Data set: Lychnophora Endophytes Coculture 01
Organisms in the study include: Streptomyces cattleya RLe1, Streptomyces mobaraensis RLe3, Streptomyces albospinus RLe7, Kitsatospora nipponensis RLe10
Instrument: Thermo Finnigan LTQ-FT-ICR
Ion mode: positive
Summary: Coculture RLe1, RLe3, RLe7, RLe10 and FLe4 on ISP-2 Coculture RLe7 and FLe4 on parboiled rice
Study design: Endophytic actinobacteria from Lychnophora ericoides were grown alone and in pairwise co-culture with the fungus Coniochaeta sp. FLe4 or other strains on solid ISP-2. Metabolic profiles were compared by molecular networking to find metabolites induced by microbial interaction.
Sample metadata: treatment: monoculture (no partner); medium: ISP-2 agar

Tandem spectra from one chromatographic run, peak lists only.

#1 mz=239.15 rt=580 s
VERY STRONG (over 70%): 133.115. MEDIUM (10 to 30%): 221.181, 177.139, 89.039. WEAK (up to 10%): 195.097, 163.139, 151.064, 134.051.

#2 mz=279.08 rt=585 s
VERY STRONG (over 70%): 233.049. STRONG (30 to 70%): 250.768, 202.992. MEDIUM (10 to 30%): 205.017. WEAK (up to 10%): 262.120, 261.133, 260.080, 259.116, 251.869, 250.037, 235.206, 234.046, 220.101, 204.242.

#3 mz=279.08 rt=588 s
VERY STRONG (over 70%): 233.056. STRONG (30 to 70%): 250.743, 202.992. MEDIUM (10 to 30%): 234.096, 204.996, 204.219. WEAK (up to 10%): 262.108, 261.103, 260.107, 259.113, 235.165, 220.104.

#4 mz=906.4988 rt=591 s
VERY STRONG (over 70%): 890.433. MEDIUM (10 to 30%): 888.439, 862.419, 846.465, 725.295, 707.218, 689.367, 671.356. WEAK (up to 10%): 887.568, 886.481, 819.482, 743.408, 726.321, 708.316, 690.405, 672.354, 653.274, 635.325.

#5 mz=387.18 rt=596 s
VERY STRONG (over 70%): 202.034, 105.011. STRONG (30 to 70%): 371.268, 369.269, 368.248, 281.091, 185.140. MEDIUM (10 to 30%): 370.357, 367.205, 341.192, 339.319, 326.336, 324.390, 265.167, 263.054, 239.262, 203.135, 147.137, 127.064. WEAK (up to 10%): 377.723, 376.701, 375.938, 365.244, 363.034, 358.060, 357.034, 356.216, 340.236, 325.348, 296.245, 283.202, 272.133, 270.168, 267.195, 145.107, 119.133.

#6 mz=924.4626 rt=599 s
VERY STRONG (over 70%): 906.449. STRONG (30 to 70%): 907.493. MEDIUM (10 to 30%): 908.493. WEAK (up to 10%): 904.481, 888.473.

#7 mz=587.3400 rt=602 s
VERY STRONG (over 70%): 387.291, 385.295. STRONG (30 to 70%): 401.252. MEDIUM (10 to 30%): 570.292, 569.334, 568.319, 567.332, 402.247, 388.290, 386.320, 201.205, 200.126. WEAK (up to 10%): 571.168, 541.285, 502.296, 489.334, 487.364, 485.368, 483.220, 467.247, 437.316, 419.228, 405.247, 403.347, 392.301, 371.304, 319.304, 303.307, 301.188, 285.184, 283.121, 267.160, 187.225.

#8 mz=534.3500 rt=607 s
VERY STRONG (over 70%): 502.363. STRONG (30 to 70%): 515.461, 333.232. MEDIUM (10 to 30%): 518.169, 517.164, 516.312, 514.436, 503.409, 501.262, 489.333, 415.303, 414.675, 401.305, 334.229, 319.277, 238.867, 215.069. WEAK (up to 10%): 500.279, 496.319, 488.266, 487.461, 482.255, 465.474, 445.323, 444.133, 416.295, 387.078, 369.072, 356.283, 320.276, 295.114, 294.004, 277.171, 201.108, 148.120, 147.159.
